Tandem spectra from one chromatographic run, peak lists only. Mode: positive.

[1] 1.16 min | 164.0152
M/Z,RA
50.010,620
51.016,519
53.032,309
56.972,370
58.987,376
62.007,595
63.016,370
65.031,703
68.972,999
69.964,432
74.007,358
87.011,199
92.967,278
104.035,314

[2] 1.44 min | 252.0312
M/Z,RA
65.032,999
76.022,294
77.030,616
82.983,196
91.044,175
92.039,455
108.999,974
109.998,167
114.033,183
115.040,245
130.048,171
136.005,239
140.036,266
178.049,146

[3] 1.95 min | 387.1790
M/Z,RA
51.016,42
65.031,69
69.025,33
77.029,681
78.031,59
79.044,626
80.046,48
82.017,23
91.041,88
93.059,22
103.041,343
104.045,38
105.057,999
106.062,135

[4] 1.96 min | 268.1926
M/Z,RA
65.031,671
66.039,407
77.030,939
91.042,714
93.043,269
106.052,220
107.046,278
117.045,361
118.053,999
128.047,449
140.039,198
167.055,869
168.060,679
182.070,224

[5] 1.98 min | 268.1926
M/Z,RA
53.032,338
65.031,748
77.030,958
80.039,252
91.044,731
92.047,326
107.047,488
117.044,268
118.051,677
129.055,404
167.057,999
168.061,622
182.063,323
182.082,243

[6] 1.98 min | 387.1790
M/Z,RA
51.017,28
53.033,30
65.032,74
77.030,468
78.034,26
79.045,414
80.048,21
91.044,94
93.058,31
103.042,229
105.058,999
106.062,75
119.034,19
167.054,42

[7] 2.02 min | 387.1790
M/Z,RA
51.016,33
53.031,20
57.026,16
65.031,22
69.024,23
77.030,476
78.031,36
79.045,366
80.047,25
91.043,98
93.059,28
103.042,217
105.058,999
106.061,56

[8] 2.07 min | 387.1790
M/Z,RA
51.017,44
53.033,21
65.028,13
77.029,442
78.032,35
79.046,326
80.048,37
91.044,17
103.044,208
104.043,23
105.058,999
106.063,69
119.035,14

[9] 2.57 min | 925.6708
M/Z,RA
153.111,964
239.201,747
243.106,974
272.142,666
281.249,585
321.291,546
363.336,494
407.374,999
449.426,553
535.519,584
579.553,621
607.589,464
729.699,888
730.713,889

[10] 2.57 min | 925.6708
M/Z,RA
153.115,804
219.097,704
239.205,531
243.105,783
257.127,881
321.291,999
322.292,413
363.340,439
449.439,858
493.471,724
535.522,514
536.523,650
729.722,660
730.739,383

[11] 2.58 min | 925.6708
M/Z,RA
153.111,367
192.181,267
235.205,328
239.193,999
239.227,244
243.104,370
257.117,475
273.145,283
332.327,269
353.315,277
363.339,360
407.376,386
449.443,291
729.710,515

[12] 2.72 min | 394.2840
M/Z,RA
55.047,710
80.042,234
92.038,531
93.047,999
106.042,315
107.049,713
108.055,296
133.022,283
134.031,269
167.051,440
168.061,286
183.070,980
184.080,953
185.077,212

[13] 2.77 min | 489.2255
M/Z,RA
51.022,18
55.054,27
57.071,14
66.039,13
77.038,77
79.053,139
91.052,81
103.053,40
105.069,999
106.073,115
119.046,29
120.078,17
154.059,26
200.141,13

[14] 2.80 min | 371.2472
M/Z,RA
156.081,21
157.089,152
158.095,46
182.097,93
183.099,22
184.112,170
185.112,40
198.128,33
324.163,18
325.169,53
339.189,999
340.193,290
341.192,39
355.209,19

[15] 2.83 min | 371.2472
M/Z,RA
156.080,35
157.088,104
158.093,48
182.095,107
184.110,157
185.113,55
283.113,29
325.167,61
326.174,34
337.165,30
339.183,999
340.186,220
341.195,36
355.204,28

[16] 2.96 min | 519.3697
M/Z,RA
55.054,50
57.070,999
58.072,56
77.037,39
117.067,33
138.011,35
147.113,65
156.019,211
174.029,85
233.031,27
250.061,621
251.063,123
252.061,37
306.127,35

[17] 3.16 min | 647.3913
M/Z,RA
57.072,724
79.050,451
85.097,379
101.022,528
105.071,473
121.062,999
129.069,276
145.059,513
163.073,457
164.073,316
183.099,462
235.050,357
381.193,306
464.167,504

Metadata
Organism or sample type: Antarctic bacteria
Acquired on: Agilent QTOF
Treatment: sodium nitroprusside (SNP)
Medium: IMA
Study: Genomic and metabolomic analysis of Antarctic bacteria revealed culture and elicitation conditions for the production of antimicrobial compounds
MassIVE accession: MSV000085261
